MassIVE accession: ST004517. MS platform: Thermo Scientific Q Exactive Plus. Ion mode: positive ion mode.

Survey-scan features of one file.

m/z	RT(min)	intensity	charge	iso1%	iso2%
118.0650	13.00	5.7e5	-	-	-
121.1010	13.00	5.5e5	-	-	-
133.1009	13.00	5.5e5	-	-	-
324.2891	13.00	5.4e5	-	-	-
701.3708	13.02	3.1e6	-	-	-
829.6540	13.02	3.0e6	1	59	-
340.2845	13.02	2.5e6	-	-	-
696.4153	13.02	2.3e6	1	37	-
355.2840	13.02	2.2e6	-	-	-
569.3889	13.02	1.2e6	1	29	-
263.2368	13.02	8.8e5	-	-	-
614.4105	13.02	7.5e5	1	39	-
362.2660	13.02	7.0e5	-	-	-
683.4725	13.02	5.4e5	2	85	-
401.3411	13.03	3.7e6	-	-	-
383.3307	13.03	2.5e6	1	29	-
416.3550	13.03	1.4e6	-	-	-
462.2668	13.03	7.9e5	-	-	-
639.4468	13.03	6.5e5	-	-	-
661.4599	13.03	5.8e5	2	59	-
591.3703	13.03	5.3e5	-	-	-
286.3103	13.04	2.3e6	1	19	-
526.3215	13.04	1.0e6	-	-	-
314.3053	13.06	3.9e6	1	19	-
478.2925	13.06	3.7e6	1	25	-
462.3423	13.06	1.0e6	-	-	-
617.4344	13.06	5.3e5	2	87	-
498.3268	13.07	2.5e6	1	24	-
595.4212	13.07	6.6e5	2	70	-
411.3580	13.08	4.5e6	1	26	-
287.6332	13.08	2.9e6	2	33	-
542.3211	13.08	2.0e6	1	29	-
299.2581	13.08	1.4e6	-	-	-
356.3522	13.08	1.2e6	1	21	-
281.2475	13.08	1.1e6	-	-	-
277.2163	13.08	9.4e5	1	23	-
372.3471	13.08	9.3e5	-	-	-
573.4081	13.08	9.1e5	2	80	-
322.2739	13.08	8.8e5	1	24	-
104.1069	13.08	7.2e5	-	-	-
288.6334	13.08	6.3e5	-	-	-
542.3888	13.08	5.3e5	-	-	-
366.2849	13.10	2.1e6	-	-	-
322.2589	13.10	9.8e5	-	-	-
551.3945	13.10	9.7e5	2	62	-
498.3632	13.10	8.6e5	-	-	-
199.1691	13.10	6.9e5	-	-	-
349.2584	13.10	5.8e5	-	-	-
355.2631	13.11	2.5e6	1	24	-
410.3110	13.11	1.9e6	-	-	-
454.3372	13.11	1.3e6	-	-	-
529.3814	13.11	1.1e6	2	50	-
408.3107	13.11	9.3e5	-	-	-
284.2948	13.11	7.1e5	-	-	-
486.2297	13.11	5.2e5	-	-	-
207.0175	13.12	5.7e5	-	-	-
455.3518	13.14	1.6e6	1	35	-
507.3683	13.14	1.2e6	2	63	-
437.3412	13.14	1.0e6	-	-	-
362.2663	13.14	6.2e5	-	-	-
354.2849	13.15	3.5e6	1	19	-
485.3551	13.15	1.2e6	2	53	-
399.3580	13.15	5.5e5	-	-	-
417.2956	13.16	3.5e6	1	24	-
600.4313	13.16	2.6e6	1	29	6
394.2774	13.16	5.5e5	-	-	-
256.6245	13.16	5.5e5	-	-	-
418.3707	13.18	4.5e6	1	27	-
512.3423	13.18	4.4e6	1	25	-
325.2372	13.18	1.5e6	-	-	-
672.4886	13.18	1.4e6	1	36	-
463.3421	13.18	1.2e6	2	41	-
454.2923	13.18	1.0e6	-	-	-
474.2483	13.18	5.5e5	-	-	-
584.4000	13.19	1.1e6	1	30	-
441.3292	13.19	6.8e5	2	65	-
296.2247	13.19	6.5e5	-	-	-
353.2685	13.19	5.2e5	-	-	-
401.3413	13.20	4.3e6	1	33	-
426.3575	13.20	3.0e6	1	28	-
496.3390	13.20	1.3e6	1	26	-
311.1675	13.20	1.0e6	-	-	-
365.3204	13.20	6.4e5	1	23	-
558.3844	13.20	6.1e5	2	58	-
300.3261	13.20	5.5e5	1	23	-
468.3681	13.23	3.5e6	1	28	-
415.3204	13.23	2.4e6	1	31	-
184.9855	13.23	1.0e6	-	-	-
397.3099	13.23	7.2e5	-	-	-
536.3712	13.23	5.7e5	2	58	-
746.5250	13.24	7.2e5	1	45	-
514.3581	13.24	6.7e5	2	54	-
677.3712	13.25	3.1e6	-	-	-
331.2842	13.25	2.7e6	1	23	-
672.4158	13.25	2.6e6	1	31	8
279.2319	13.25	2.4e6	1	17	-
291.1953	13.25	1.4e6	-	-	-
475.3777	13.25	9.8e5	-	-	-
492.3450	13.25	8.5e5	2	49	-
313.2735	13.25	8.1e5	-	-	-
438.3061	13.25	6.6e5	-	-	-
355.1582	13.25	6.5e5	-	-	-
394.2796	13.25	5.9e5	-	-	-
298.3105	13.25	5.9e5	1	19	-
658.4381	13.25	5.8e5	1	35	-
326.6922	13.27	1.2e6	2	40	-
276.1594	13.27	1.2e6	-	-	-
310.2376	13.27	1.2e6	1	22	-
421.3463	13.27	1.1e6	1	32	-
498.3935	13.27	5.7e5	-	-	-
584.3631	13.28	6.3e5	1	32	-
556.4041	13.29	1.1e6	1	26	-
598.4155	13.29	6.3e5	1	33	-
732.5462	13.31	4.2e6	1	39	10
196.1516	13.31	1.1e6	-	-	-
275.1231	13.31	6.8e5	-	-	-
624.4423	13.31	5.4e5	2	76	-
110.5217	13.32	1.7e6	-	-	-
512.3789	13.32	1.5e6	1	28	-
237.2214	13.32	1.2e6	-	-	-
368.1883	13.32	6.9e5	-	-	-
627.4310	13.32	6.1e5	1	33	-
715.5198	13.32	6.1e5	1	37	-
518.3212	13.33	3.0e6	1	27	-
556.3692	13.33	2.4e6	1	33	6
334.2740	13.33	1.8e6	1	25	-
296.1465	13.33	1.8e6	2	31	-
310.2377	13.33	1.4e6	-	-	-
104.1069	13.33	8.2e5	-	-	-
602.4290	13.33	8.1e5	2	71	-
468.3529	13.35	2.4e6	1	27	-
410.3110	13.35	8.4e5	-	-	-
580.4158	13.35	8.1e5	2	71	-
322.2587	13.35	6.9e5	-	-	-
454.3371	13.35	5.3e5	-	-	-
424.3265	13.36	4.7e6	1	23	-
279.2319	13.36	2.9e6	1	18	-
643.1417	13.36	2.8e6	1	34	-
621.1597	13.36	2.4e6	-	-	-
558.4026	13.36	1.1e6	2	60	-
429.2822	13.36	9.0e5	-	-	-
366.2849	13.36	8.7e5	-	-	-
379.0699	13.36	6.3e5	-	-	-
144.9821	13.37	4.0e6	-	-	-
380.3005	13.37	3.3e6	1	22	-
454.3887	13.37	1.6e6	1	29	-
383.3306	13.37	1.4e6	-	-	-
358.3678	13.37	9.8e5	1	24	-
363.2739	13.37	9.3e5	-	-	-
385.2558	13.37	7.8e5	-	-	-
365.3202	13.37	7.1e5	-	-	-
336.2742	13.37	6.9e5	-	-	-
536.3892	13.39	1.2e6	2	62	-
534.4512	13.39	5.8e5	-	-	-
514.3761	13.40	1.3e6	2	55	-
297.2424	13.40	7.8e5	1	17	-
493.3517	13.40	5.2e5	2	38	-
431.3114	13.41	3.0e6	1	23	-
602.2125	13.41	1.2e6	1	39	34
413.3737	13.41	8.8e5	-	-	-
471.3396	13.41	7.1e5	-	-	-
207.1906	13.41	5.6e5	-	-	-
449.3267	13.43	1.9e6	2	45	-
492.3631	13.43	1.6e6	2	47	-
311.1640	13.43	9.9e5	-	-	-
570.3845	13.44	3.1e6	1	31	-
658.4732	13.44	2.0e6	1	38	-
470.3501	13.44	1.2e6	2	52	-
534.3636	13.44	5.4e5	-	-	-
336.5436	13.45	2.7e6	2	36	-
427.3140	13.45	2.5e6	2	44	-
357.0568	13.45	2.1e6	2	41	-
599.1157	13.45	1.6e6	1	35	-
577.1337	13.45	1.1e6	-	-	-
642.4421	13.45	9.4e5	1	32	-
378.5703	13.45	8.4e5	-	-	-
235.1694	13.46	2.4e6	-	-	-
405.3008	13.46	1.5e6	-	-	-
792.5671	13.46	1.4e6	1	41	-
448.3373	13.46	9.9e5	2	37	-
730.5303	13.46	8.8e5	1	42	-
342.3004	13.46	6.0e5	-	-	-
565.3923	13.46	5.5e5	2	68	-
450.2041	13.48	3.8e6	1	26	30
748.5409	13.48	3.5e6	1	42	11
327.2141	13.48	2.6e6	-	-	-
433.1776	13.48	2.4e6	-	-	-
428.3734	13.48	2.1e6	1	32	-
305.2323	13.48	9.8e5	-	-	-
543.3776	13.48	8.0e5	2	61	-
480.3081	13.48	7.1e5	-	-	-
435.1740	13.48	6.9e5	-	-	-
321.2424	13.48	6.8e5	-	-	-
295.2268	13.49	2.9e6	1	19	-
249.1850	13.49	1.8e6	-	-	-
317.2087	13.49	9.7e5	-	-	-
277.2163	13.49	7.3e5	-	-	-
630.4419	13.49	5.7e5	-	-	-
371.2402	13.50	3.4e6	-	-	-
542.3892	13.50	2.1e6	1	26	17
